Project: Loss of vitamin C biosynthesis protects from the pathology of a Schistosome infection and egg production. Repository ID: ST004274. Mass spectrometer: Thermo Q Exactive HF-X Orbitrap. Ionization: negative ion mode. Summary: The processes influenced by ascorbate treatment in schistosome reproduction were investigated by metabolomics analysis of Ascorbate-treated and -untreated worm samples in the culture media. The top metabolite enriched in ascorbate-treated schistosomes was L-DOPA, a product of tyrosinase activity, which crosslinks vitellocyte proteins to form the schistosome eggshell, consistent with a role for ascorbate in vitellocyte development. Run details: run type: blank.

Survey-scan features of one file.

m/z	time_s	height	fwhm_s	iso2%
139.015	421	4.9e4	5	-
156.005	422	3.2e5	39	-
300.493	422	6.9e4	7	-
282.034	422	6.7e4	14	-
225.169	422	6.3e4	8	-
283.030	423	2.8e5	32	-
164.039	423	2.8e5	7	-
76.970	423	2.3e5	15	-
320.997	423	1.1e5	16	-
163.040	423	5.6e4	13	-
173.831	426	4.6e5	25	-
77.040	426	7.5e4	20	-
139.982	426	6.3e4	13	-
115.015	426	5.4e4	9	-
137.987	427	1.2e6	16	-
127.076	427	9.1e5	7	-
156.998	427	4.5e5	42	-
165.058	427	3.4e5	14	-
171.834	427	3.2e5	7	-
239.140	427	9.5e4	40	-
112.016	427	8.9e4	18	-
156.067	427	7.2e4	28	-
243.055	427	6.9e4	23	-
173.046	427	6.2e4	32	-
101.024	428	1.3e6	14	-
105.019	428	2.4e5	14	-
123.056	428	1.2e5	39	-
217.090	428	1.1e5	13	-
359.120	428	7.2e4	21	-
223.028	428	7.0e4	32	-
215.015	428	6.6e4	13	-
243.099	428	6.2e4	16	-
151.040	428	5.9e4	36	-
265.148	428	5.5e4	28	-
156.994	429	1.9e5	33	-
321.080	429	1.4e5	13	-
162.049	429	9.9e4	8	-
360.990	429	7.7e4	6	-
123.904	429	6.7e4	17	-
189.077	429	5.4e4	14	-
155.038	430	1.6e5	9	-
332.146	430	9.6e4	5	-
170.875	430	9.4e4	12	-
139.051	430	7.3e4	40	-
176.829	430	6.4e4	16	-
239.202	430	5.4e4	6	-
101.061	431	1.8e6	6	-
164.981	431	5.5e5	8	-
167.023	431	3.9e5	17	-
215.092	431	3.6e5	13	-
214.975	431	3.4e5	22	-
215.027	431	3.1e5	16	-
209.934	431	2.5e5	13	-
259.130	431	2.3e5	9	-
119.011	431	1.7e5	14	-
216.972	431	9.2e4	8	-
140.035	431	9.0e4	30	-
266.104	431	6.1e4	9	-
139.015	431	5.7e4	18	-
308.187	431	5.5e4	9	-
176.826	432	5.3e5	28	-
76.970	432	2.5e5	24	-
140.986	432	2.1e5	7	-
336.899	432	1.4e5	16	-
255.225	432	1.2e5	8	-
174.962	432	8.3e4	10	-
198.954	432	6.5e4	42	-
89.009	432	6.0e4	25	-
302.948	432	5.7e4	6	-
167.837	432	5.6e4	9	-
244.986	432	5.5e4	9	-
155.006	432	5.4e4	10	-
137.996	432	5.2e4	12	-
245.114	434	3.7e5	15	-
139.007	434	1.2e5	43	-
232.094	434	1.0e5	18	-
99.045	434	1.0e5	17	-
168.796	434	6.9e4	13	-
144.045	434	6.7e4	17	-
164.035	434	5.5e4	47	-
210.932	435	1.1e6	10	-
130.051	435	2.3e5	14	-
140.072	435	2.2e5	29	-
175.828	435	1.3e5	28	-
178.823	435	1.0e5	16	-
170.874	435	9.0e4	18	-
352.105	435	8.3e4	37	-
212.929	435	8.3e4	10	-
276.932	435	8.3e4	25	-
96.960	435	6.5e4	21	-
126.905	435	5.7e4	10	-
158.090	435	5.5e4	9	-
99.020	435	5.1e4	18	-
133.992	435	5.1e4	10	-
187.098	436	7.7e5	7	-
165.058	436	7.3e5	9	-
215.091	436	3.4e5	16	-
147.030	436	1.7e5	33	-
77.040	436	1.5e5	7	-
211.931	436	9.8e4	17	-
141.013	436	9.6e4	22	-
174.832	436	6.6e4	30	-
130.062	436	6.3e4	5	-
137.991	436	6.3e4	8	-
90.010	436	6.0e4	26	-
233.924	436	5.5e4	8	-
135.030	437	6.9e5	8	-
170.997	437	4.6e5	11	-
130.957	437	2.8e5	46	-
283.257	437	1.2e5	7	-
153.017	437	1.2e5	8	-
154.998	437	1.0e5	32	-
337.054	437	9.6e4	29	-
221.012	437	6.6e4	11	-
94.982	437	6.5e4	19	-
262.910	437	6.4e4	8	-
184.062	438	1.0e5	33	-
88.042	438	9.6e4	10	-
215.057	438	6.7e4	26	-
272.098	438	5.7e4	9	-
101.024	439	1.1e6	13	-
361.007	439	2.4e5	11	-
225.391	439	1.8e5	24	-
217.024	439	1.5e5	29	-
255.225	439	1.5e5	9	-
173.082	439	1.4e5	21	-
216.970	439	1.2e5	31	-
391.021	439	1.0e5	31	-
282.034	439	9.9e4	9	-
223.028	439	7.9e4	9	-
83.014	439	7.8e4	24	-
218.920	439	7.0e4	11	-
360.011	439	6.5e4	15	-
87.010	439	5.7e4	9	-
180.989	439	5.1e4	7	-
164.979	440	1.1e6	24	-
179.014	440	1.0e5	18	-
283.355	440	8.4e4	7	-
298.114	442	5.2e5	11	-
165.015	442	4.5e5	17	-
85.029	442	3.5e5	15	-
251.918	442	2.2e5	8	-
217.089	442	1.3e5	30	-
339.200	442	1.0e5	10	-
178.007	442	9.4e4	9	-
293.010	442	7.7e4	24	-
255.913	442	7.6e4	6	-
191.067	442	5.9e4	5	-
77.870	442	5.2e4	22	-
239.077	443	1.8e6	15	-
143.035	443	8.0e5	29	-
116.972	443	6.2e5	67	-
366.109	443	4.7e5	9	-
176.010	443	3.2e5	11	-
215.093	443	3.0e5	13	-
167.021	443	2.8e5	9	-
200.054	443	2.5e5	11	-
72.993	443	2.5e5	13	-
215.027	443	2.4e5	7	-
77.040	443	1.9e5	7	-
253.915	443	1.5e5	14	-
72.009	443	1.4e5	39	-
149.046	443	1.3e5	16	-
109.041	443	1.3e5	16	-
205.053	443	1.2e5	16	-
112.017	443	8.9e4	8	-
217.090	443	7.6e4	9	-
573.115	443	6.4e4	6	-
367.106	444	1.6e6	10	-
101.024	444	1.5e6	13	-
161.046	444	1.1e6	30	4
71.014	444	1.1e6	13	-
95.014	444	1.7e5	13	-
307.084	444	1.5e5	10	-
112.040	444	1.2e5	11	-
194.989	444	7.4e4	18	-
136.974	444	6.0e4	13	-
325.125	445	2.0e5	10	-
215.039	445	1.8e5	8	-
255.241	445	1.3e5	7	-
114.028	445	1.2e5	32	-
203.023	445	8.6e4	13	-
286.102	445	7.6e4	10	-
199.098	445	7.5e4	10	-
121.031	446	7.5e5	8	-
227.065	446	2.2e5	14	-
125.024	446	1.8e5	25	-
240.081	447	1.7e5	15	-
119.947	447	9.4e4	19	-
270.216	447	6.1e4	9	-
179.071	447	4.9e4	14	-
221.067	448	2.1e5	29	-
118.969	448	1.9e5	66	-
124.007	448	1.6e5	8	-
94.030	448	1.4e5	18	-
142.979	448	7.7e4	5	-
77.846	448	4.9e4	9	-
298.886	450	2.2e5	15	-
88.042	450	1.3e5	7	-
165.982	450	1.2e5	10	-
